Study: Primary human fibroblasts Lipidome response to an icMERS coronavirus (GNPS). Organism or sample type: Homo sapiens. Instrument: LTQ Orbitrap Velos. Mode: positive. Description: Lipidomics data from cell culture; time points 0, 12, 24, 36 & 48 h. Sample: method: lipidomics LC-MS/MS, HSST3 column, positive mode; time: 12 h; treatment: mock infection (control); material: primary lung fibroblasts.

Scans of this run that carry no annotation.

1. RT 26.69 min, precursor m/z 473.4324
strong (>30%): 417.3403 455.4091 456.3524
medium (5-30%): 209.1280 251.2097 287.2395 341.2408 347.2136 389.2320 411.4956 413.2451 415.3714 427.4170 431.5033 437.5355 441.3271 445.5339 457.5541

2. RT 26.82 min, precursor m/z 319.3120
strong (>30%): 301.2653
medium (5-30%): 135.0504 137.1019 149.1167 151.0642 165.1622 175.1597 179.2190 193.1984 205.1880 207.0376 208.9599 217.2361 235.2322 245.2594 261.1910 291.2895 302.1568

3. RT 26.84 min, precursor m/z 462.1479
strong (>30%): 445.2018
medium (5-30%): 405.2663 406.2913 443.3656
weak (<5%): 333.2515 336.3210 341.3268 350.7059 399.4285 402.3664 403.4142 404.3148 425.8060 427.4203 430.4340

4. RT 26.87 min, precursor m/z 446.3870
strong (>30%): 342.0185 346.2417 359.0273 360.0303
medium (5-30%): 106.9035 116.9598 149.0439 149.0599 176.9923 297.2771 305.9680 334.9371 341.0183 359.2897 401.8429 423.1377 428.3168

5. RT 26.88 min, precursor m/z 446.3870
strong (>30%): 430.1328
medium (5-30%): 342.0391 428.4895 429.3889 438.0498
weak (<5%): 286.7893 345.3045 346.3382 351.2873 361.3954 383.3968 386.3433 388.2984 389.4532 401.4357 405.2877 411.3150 431.1829

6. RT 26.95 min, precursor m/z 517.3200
strong (>30%): 377.2434 391.2552 499.5408
medium (5-30%): 289.2006 311.2258 327.2234 356.3181 405.3732 429.3489 441.4267 443.3293 457.3906 459.4129 461.4623 471.5475 481.5595 498.7878 500.3253

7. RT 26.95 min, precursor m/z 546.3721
strong (>30%): 104.1072 133.0860 487.2798
medium (5-30%): 121.0649 146.9825 165.0907 181.8298 209.1167 247.2050 270.1794 291.2325 313.3338 403.1991 423.3909 459.2617 508.9328 521.8080
weak (<5%): 165.0021

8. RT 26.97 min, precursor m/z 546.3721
strong (>30%): 529.4358
medium (5-30%): 459.3789 487.4010 488.4850 511.3728 527.7587 528.5164 537.8328
weak (<5%): 385.3792 418.3743 461.2882 483.1029 486.4002 493.4354 501.4483 510.3457 518.4980 538.4369

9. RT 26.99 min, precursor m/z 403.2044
strong (>30%): 347.1616
medium (5-30%): 329.2232 385.3574
weak (<5%): 253.1166 255.2214 291.1358 343.3701 348.0687 384.4469 386.3206

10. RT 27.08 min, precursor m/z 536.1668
strong (>30%): 149.0450 281.0514 299.0620 415.0368
medium (5-30%): 167.0555 221.0843 223.0636 239.0948 341.0180 344.9766 359.0288
weak (<5%): 104.1071 147.0656 225.0430 297.0822 326.9656 355.0709 503.1072

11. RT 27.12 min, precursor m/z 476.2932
strong (>30%): 441.2928 459.3478
medium (5-30%): 195.1226 457.5355 458.4553
weak (<5%): 225.2070 363.3333 364.3133 375.3353 385.2781 402.3478 403.3097 413.3347 416.3665 420.2535 431.1512 442.5374 460.2495

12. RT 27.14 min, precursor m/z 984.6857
strong (>30%): 227.1989 967.8458
medium (5-30%): 459.4541 966.7289
weak (<5%): 228.1818 243.2645 255.3045 287.1873 331.2729 359.3628 503.4883 663.5606 741.6265 814.0851 835.7102 897.1251 949.7629 968.7988

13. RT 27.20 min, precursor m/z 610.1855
strong (>30%): 355.0700
medium (5-30%): 149.0449 221.0842 239.0948 281.0513 285.0097 299.0618 400.9847 415.0365 418.9954
weak (<5%): 167.0554 225.0427 266.9989 309.2784 344.9767 359.0289 373.0812 489.0550

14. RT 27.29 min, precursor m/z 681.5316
strong (>30%): 133.0859 510.3684 594.4250
medium (5-30%): 102.0673 117.0912 124.0808 177.1119 184.0733 376.2605
weak (<5%): 97.1013 111.1168 115.0758 131.0703 155.0988 159.1021 175.0964 378.1704 426.3125

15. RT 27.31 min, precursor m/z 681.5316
strong (>30%): 594.5461 673.1927
medium (5-30%): 377.8503 547.0447 650.9534 664.7325
weak (<5%): 243.2659 251.7411 265.2315 273.8060 333.8640 355.8181 400.0491 421.8587 596.4196 619.9449 628.8805 663.6146

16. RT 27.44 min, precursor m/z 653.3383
strong (>30%): 597.3429
medium (5-30%): 171.1117 227.2353 447.3185 541.2828 581.9845 594.4853 595.4866 598.4017 621.4581 635.3726 636.5217
weak (<5%): 199.1554 228.2229 367.2423 385.2527 391.1494 593.5258

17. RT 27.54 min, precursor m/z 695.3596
strong (>30%): 594.6470 635.5487 637.4602 677.5007
medium (5-30%): 309.3393 565.5627 593.5842 607.5676 611.4760 621.6898 632.7402 639.5324 659.3610 660.7279 661.7211 676.6343 678.5583 687.2191

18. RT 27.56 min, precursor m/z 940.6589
strong (>30%): 199.1256 227.1544 566.2427 923.7146
medium (5-30%): 340.2188 359.3275 487.3833 567.2510 922.7349
weak (<5%): 228.0415 503.3917 584.2609 725.5654 741.6881 853.7441 855.8368 856.6873 924.5557

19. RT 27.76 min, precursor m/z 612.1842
strong (>30%): 355.0703 356.0709 357.0678
medium (5-30%): 133.0860 149.0449 221.0844 222.0847 223.0807 239.0947 281.0508 285.0099 287.0067 299.0617 300.0626 301.0588 402.9822 417.0357 491.0542

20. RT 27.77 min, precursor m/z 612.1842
strong (>30%): 355.1554 356.1213 357.1240 595.5771
medium (5-30%): 373.2368 579.1826 594.6167
weak (<5%): 221.2044 268.2278 269.1496 281.0924 283.1985 371.3607 527.2498 551.5791 577.5387 593.5424 603.9606

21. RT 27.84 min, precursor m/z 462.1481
strong (>30%): 445.2293
medium (5-30%): 443.4422 444.5404
weak (<5%): 377.1590 385.4298 404.3837 405.3701 406.4011 416.4586 426.4559 427.4539 446.4334

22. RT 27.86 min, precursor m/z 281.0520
strong (>30%): 263.2307
medium (5-30%): 81.0739 109.0788 111.1470 123.0640 137.1590 157.1710 163.1721 167.1518 179.2051 205.9901 207.1266 221.2435 224.7477 235.2426 239.2787 264.2847
weak (<5%): 165.1758

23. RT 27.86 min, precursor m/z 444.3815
strong (>30%): 311.2949
medium (5-30%): 188.1281 224.1368 318.2064 325.3305 384.2155 386.3662 388.2091
weak (<5%): 109.1006 116.8403 133.0854 167.1378 177.1274 205.1224 206.1266 359.1028 387.2278 426.4343

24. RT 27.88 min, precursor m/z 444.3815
strong (>30%): 311.3493 384.4279 386.3876 388.3810 426.4285 427.4022
medium (5-30%): 223.1529 224.1187 300.3104 312.0205 313.1962 318.3249 356.2169 359.1732 371.2950 387.3842 409.4177 429.2025

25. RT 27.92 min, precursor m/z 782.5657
strong (>30%): 765.6644
medium (5-30%): 311.2894 723.7158 764.6907
weak (<5%): 571.4858 599.7129 722.4779 724.6287 747.6805 766.7185

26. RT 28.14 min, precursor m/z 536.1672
strong (>30%): 149.0450 281.0513 299.0620 415.0367
medium (5-30%): 167.0555 221.0843 223.0635 239.0950 341.0179 344.9766 359.0287
weak (<5%): 104.1073 147.0657 225.0432 283.0300 326.9650 355.0697 503.1081

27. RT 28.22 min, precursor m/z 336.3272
strong (>30%): 318.2683 319.3295
medium (5-30%): 97.1124 111.1278 138.1113 152.1440 166.2173 180.1186 182.2187 192.1779 194.2484 206.2151 208.2499 220.2247 224.2107 234.2557 262.2300 276.2782

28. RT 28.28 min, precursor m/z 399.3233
strong (>30%): 255.2354 299.2276 381.3568
medium (5-30%): 129.0974 199.1541 273.1519 296.3184 311.3085 325.3175 339.2806 343.3393 353.4362 371.3643 382.3170
weak (<5%): 267.0644 287.2479 315.2704 363.4449

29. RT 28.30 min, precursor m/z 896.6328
strong (>30%): 199.1101 227.1400 879.7064
medium (5-30%): 459.3909 487.4136 878.6663
weak (<5%): 243.1702 255.2442 271.2929 331.2407 359.3843 425.3912 503.4191 531.4082 653.5060 711.7804 809.6104 811.4850

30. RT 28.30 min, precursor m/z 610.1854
strong (>30%): 285.0097 355.0699
medium (5-30%): 149.0449 167.0554 221.0842 239.0948 281.0513 299.0618 344.9767 400.9848 415.0365 418.9954
weak (<5%): 225.0426 266.9987 268.9786 359.0294 373.0806 489.0558

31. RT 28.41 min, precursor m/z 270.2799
strong (>30%): 228.1474
medium (5-30%): 252.2321 253.2652
weak (<5%): 172.2230 210.2204 211.2050 213.2654 214.2583 228.9180 234.2816 235.2302

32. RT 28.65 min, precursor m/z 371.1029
strong (>30%): 285.0096 355.0699
medium (5-30%): 149.0448 151.0419 167.0555 203.1071 266.9984 283.0493 299.0619 301.0588 310.3105 342.3638 352.3936 353.3986
weak (<5%): 217.1216 245.1543 268.9790 281.0501

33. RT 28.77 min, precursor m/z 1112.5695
strong (>30%): 573.5294 962.5380 1004.9935 1040.5167 1095.3839 1096.0525
medium (5-30%): 317.3355 375.3089 425.2918 517.4933 529.4084 718.8785 808.7515 836.5385 882.8501 969.7156 1025.9674 1031.7466

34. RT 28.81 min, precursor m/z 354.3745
strong (>30%): 266.9405 319.3458 336.3453 337.3159
medium (5-30%): 285.0605 291.3228 294.3070 318.3802
weak (<5%): 97.0919 103.0404 111.1273 268.0921 269.0534 284.2958 295.1642 296.3260 301.3001 338.3410

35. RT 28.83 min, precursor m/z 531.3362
strong (>30%): 475.2610
medium (5-30%): 309.1611 377.3013 419.3024 441.2538 446.3603
weak (<5%): 109.1004 123.1172 264.9148 271.0250 299.8859 345.1248 401.1908 418.2969 419.1944 443.2316 457.2478 473.2858

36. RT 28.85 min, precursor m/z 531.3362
strong (>30%): 475.3313
medium (5-30%): 446.4707 471.2755 473.4527 513.3907 514.4521
weak (<5%): 345.2051 399.1234 411.1837 418.4361 419.4171 441.3816 457.3774 476.2029 495.5750 496.2968 497.4070 499.4361

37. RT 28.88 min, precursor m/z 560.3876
strong (>30%): 542.4403 543.4590 551.7070
medium (5-30%): 281.2467 283.2244 287.3241 337.3054 448.4760 473.3876 475.4339 484.5372 496.9722 499.6082 500.4307 502.3948 524.2897 525.4281 541.5256

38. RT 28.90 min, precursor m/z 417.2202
strong (>30%): 361.1779
medium (5-30%): 319.1197 363.1700 375.2085 399.3250
weak (<5%): 305.1391 307.1624 329.2138 358.3918 359.3315 362.1977 398.4330 400.3148

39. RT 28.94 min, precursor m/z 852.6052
strong (>30%): 199.1453 227.1593 835.7288
medium (5-30%): 487.4822 531.5817 765.6620 835.0153
weak (<5%): 228.0231 243.2914 331.2743 359.3784 459.4349 503.4634 667.7151 764.9740 792.5054 795.2726 836.6147

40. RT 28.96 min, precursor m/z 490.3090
strong (>30%): 472.3673 473.3695
medium (5-30%): 351.3250 378.2137 405.1826 416.2119 430.3157 432.2618 434.3354 454.3309 455.3371 458.4026 471.6645 481.7069
weak (<5%): 402.1091 417.3721 429.4791 431.4868

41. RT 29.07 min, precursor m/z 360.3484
strong (>30%): 115.0393 305.0711
medium (5-30%): 97.1080 263.0133 307.1562 319.1299 342.2875 343.2610
weak (<5%): 99.0652 111.1153 123.1111 125.1377 179.2263 191.1655 192.1756 300.1973 304.2500 306.1886

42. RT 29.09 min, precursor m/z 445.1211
strong (>30%): 429.1210
medium (5-30%): 341.0432 426.5211 427.4071
weak (<5%): 311.3839 319.3601 371.3471 385.3765 387.3544 389.2933 399.4084 400.4459 417.4506 428.4895 429.9984

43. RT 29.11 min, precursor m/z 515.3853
strong (>30%): 455.3933 459.3454 497.3698 498.4293
medium (5-30%): 311.2318 383.3246 384.6743 398.4824 430.3268 431.2751 437.3567 439.4051 441.3694 457.2374 473.4012 479.4363 480.4006 506.8349

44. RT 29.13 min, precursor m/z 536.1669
strong (>30%): 149.0449 281.0513 299.0619 415.0365
medium (5-30%): 167.0555 221.0842 223.0634 239.0948 341.0180 344.9764 359.0287
weak (<5%): 147.0656 225.0433 283.0313 297.0826 326.9653 355.0696 503.1065

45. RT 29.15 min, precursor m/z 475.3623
strong (>30%): 363.1624 419.2253
medium (5-30%): 195.1380 196.1412 307.0998 361.1567 362.1596 418.2222
weak (<5%): 109.1014 305.0943 306.0974 320.1139 321.1156 364.1755 365.1789 377.1782 417.2178 475.3643

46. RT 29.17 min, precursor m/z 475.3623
strong (>30%): 419.2795 458.3851
medium (5-30%): 418.3016
weak (<5%): 331.2587 332.2467 417.3278 456.8431 459.1422

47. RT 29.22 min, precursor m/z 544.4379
strong (>30%): 526.3607 527.4011
medium (5-30%): 309.3340 355.3057 367.2418 383.3908 442.3438 459.3287 472.0746 484.3084 485.2636 486.3654 487.4686 501.2419 509.4312 512.3809 514.4472 528.4742

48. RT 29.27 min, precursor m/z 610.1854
strong (>30%): 355.0701
medium (5-30%): 149.0450 167.0556 221.0844 239.0949 281.0513 285.0098 299.0619 306.1815 307.1892 344.9766 400.9851 415.0367 418.9955 526.3631
weak (<5%): 266.9990 489.0559 592.4110

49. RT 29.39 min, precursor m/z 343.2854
strong (>30%): 231.1453 325.3893
medium (5-30%): 119.0130 243.1575 255.2057 259.2939 269.2935 285.3555 287.2375 297.2627 326.3036
weak (<5%): 101.0566 123.1373 211.1384 225.2257 232.0526 299.2080 313.2012

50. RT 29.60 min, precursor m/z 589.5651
strong (>30%): 306.3444 571.4625 572.4954
medium (5-30%): 269.2279 311.3471 401.4254 445.3961 459.3366 501.3844 504.3844 515.4615 529.5236 531.3064 543.6741 545.4991 548.6904 553.5720 573.5830

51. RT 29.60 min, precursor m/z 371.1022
strong (>30%): 285.0097 355.0697
medium (5-30%): 149.0453 266.9992 299.0620 310.3105 342.3628 352.3921 353.3994
weak (<5%): 111.1170 133.0857 149.0597 209.0791 268.9787 281.0519 287.2010 341.3628 353.2737

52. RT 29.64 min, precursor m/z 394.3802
strong (>30%): 376.4134 377.4353
medium (5-30%): 151.1523 335.3893 336.3364 358.3575 359.3180 366.4493
weak (<5%): 165.1316 181.2097 219.2653 249.0267 279.3352 292.3154 296.3444 348.4109 351.2657 362.3574

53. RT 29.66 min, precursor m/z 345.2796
strong (>30%): 201.0615
medium (5-30%): 173.0322 219.1114 327.3328
weak (<5%): 135.0691 149.0218 177.0450 189.1653 191.0544 202.0900 203.1133 243.2181 261.1814 271.1560 285.2838 289.2615 309.2419 328.2937

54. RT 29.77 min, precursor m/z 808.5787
strong (>30%): 199.1691 227.2005
medium (5-30%): 184.0733
weak (<5%): 99.0442 111.0439 155.0705 171.1378 255.2321 721.4678

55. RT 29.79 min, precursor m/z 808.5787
strong (>30%): 199.1788 227.1657 791.6914
medium (5-30%): 459.4322 487.4192 721.6588 749.7217 790.7609
weak (<5%): 184.1033 503.4774 524.9052 531.5098 593.8030 623.7411 625.6766 697.0132 723.6906 748.8099

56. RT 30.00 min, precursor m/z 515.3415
strong (>30%): 441.2557 459.2657
medium (5-30%): 403.2035
weak (<5%): 347.1410 385.1901 497.3207

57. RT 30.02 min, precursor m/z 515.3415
strong (>30%): 459.3060
medium (5-30%): 441.2804 497.3653
weak (<5%): 455.2097 460.1833 498.4975

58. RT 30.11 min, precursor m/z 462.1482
strong (>30%): 106.8994 123.0797 308.3321 341.0163 359.0287
medium (5-30%): 101.0589 104.9688 123.1172 137.0952 149.0598 151.8218 236.0642 239.8007 303.6871 373.3796 380.3511 390.2647 421.0788

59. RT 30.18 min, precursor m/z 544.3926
strong (>30%): 355.4010 457.3647 509.4298 526.3491 527.3714
medium (5-30%): 327.3143 383.3908 399.4661 401.3469 459.3203 460.2029 484.5230 485.4494 486.5252 488.4127 508.4268 512.5851 536.1025

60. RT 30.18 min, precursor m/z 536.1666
strong (>30%): 149.0450 281.0513 299.0619 415.0367
medium (5-30%): 167.0555 221.0842 223.0635 239.0948 326.9660 341.0179 344.9764 359.0287
weak (<5%): 147.0657 225.0428 283.0299 297.0830 355.0699 503.1063

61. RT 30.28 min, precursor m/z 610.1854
strong (>30%): 355.0702
medium (5-30%): 149.0450 221.0843 239.0950 281.0513 285.0098 299.0620 311.2947 400.9852 415.0369 418.9955
weak (<5%): 167.0555 225.0432 266.9990 344.9767 359.0294 373.0814 489.0560

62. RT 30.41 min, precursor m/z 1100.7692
strong (>30%): 227.1817 1083.8658
medium (5-30%): 271.2089 359.3339 531.4312
weak (<5%): 228.0038 243.1022 315.2231 331.3052 375.2321 469.4661 487.4352 575.3910 645.5638 707.6292 857.5975 901.8137 1082.5378

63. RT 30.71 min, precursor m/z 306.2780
strong (>30%): 288.3054 289.2617
medium (5-30%): 166.1533 175.1799 179.1963 202.0805 224.2254 232.2710 243.1862 245.2513 246.1827 249.0044 250.1687 250.8995 260.2102 264.1880 271.2307 301.2953

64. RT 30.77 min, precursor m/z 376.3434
strong (>30%): 358.3777 359.2695
medium (5-30%): 157.0370 257.1693 265.0941 267.0622 299.2426 302.3266 316.2599 319.0091 330.3630 333.2973 334.3292 341.3379 360.2257
weak (<5%): 133.1513 292.3249 331.3003

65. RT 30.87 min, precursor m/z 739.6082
strong (>30%): 455.2665 703.6042 721.5636
medium (5-30%): 641.5889 679.6310 681.5428 704.6311 722.4978
weak (<5%): 355.6697 399.2168 456.3240 457.3504 623.3359 652.5593 654.5170 680.6750 693.6338 707.4758

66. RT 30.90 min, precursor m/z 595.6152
strong (>30%): 298.3261
medium (5-30%): 577.5282 578.4340
weak (<5%): 299.2664 457.5616 505.4981 507.4122 510.3697 511.4019 533.2557 535.5301 537.5270 539.0142 560.5406 563.5234 586.8718

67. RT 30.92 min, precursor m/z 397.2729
strong (>30%): 323.3634 360.4105 379.3279
medium (5-30%): 109.0654 123.0710 151.1781 152.1003 166.1432 193.1774 194.2373 207.2208 337.3122 338.2596 341.2716 351.4127 354.4283 355.4351 361.4123

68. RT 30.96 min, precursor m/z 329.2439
strong (>30%): 250.9477 252.9863 311.3137
medium (5-30%): 111.1405 137.1600 175.0411 187.0908 191.2407 197.1048 217.1880 255.1909 269.1628 273.2473 285.2805 293.3000 299.3554 301.1515 312.3551

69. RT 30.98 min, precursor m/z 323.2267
strong (>30%): 305.2692
medium (5-30%): 123.0112 125.1069 168.1546 179.2301 235.2294 239.1158 249.2492 263.1994 265.3118 267.2607 277.2512 281.3211 287.2947 291.3350 295.3130 304.3766 306.1001

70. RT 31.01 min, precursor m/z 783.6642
strong (>30%): 146.9816 184.0732
medium (5-30%): 185.0764 578.5175 600.5032 724.4909
weak (<5%): 102.9438 117.8680 123.8294 159.0001 184.1987 298.3074 482.8789 557.8635 565.9198 603.6051 697.1013

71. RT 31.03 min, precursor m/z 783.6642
strong (>30%): 724.6069 725.6639 765.6790 783.6576
medium (5-30%): 184.0790 207.9991 255.1437 499.4245 600.7039 695.9487 697.5990 709.5486 717.5057 720.5453 723.6260 747.6293 749.5474 766.6067

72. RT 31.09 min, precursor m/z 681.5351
strong (>30%): 323.2201 397.2614
medium (5-30%): 324.1465 663.5576
weak (<5%): 341.1433 367.1667 379.3294 398.3081 415.3635 621.4963 623.5399 625.5960 651.7428 664.5801

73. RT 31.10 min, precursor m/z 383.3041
strong (>30%): 383.3037
weak (<5%): 323.2263 341.2361 354.3718 355.3767

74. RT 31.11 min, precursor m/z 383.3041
strong (>30%): 323.2334 354.4124 355.4097 365.3078
medium (5-30%): 324.1954 339.1893 347.3222
weak (<5%): 183.0901 228.2678 239.1593 295.2356 299.0643 309.1782 325.2443 341.0744 342.2381 351.2834 364.4075
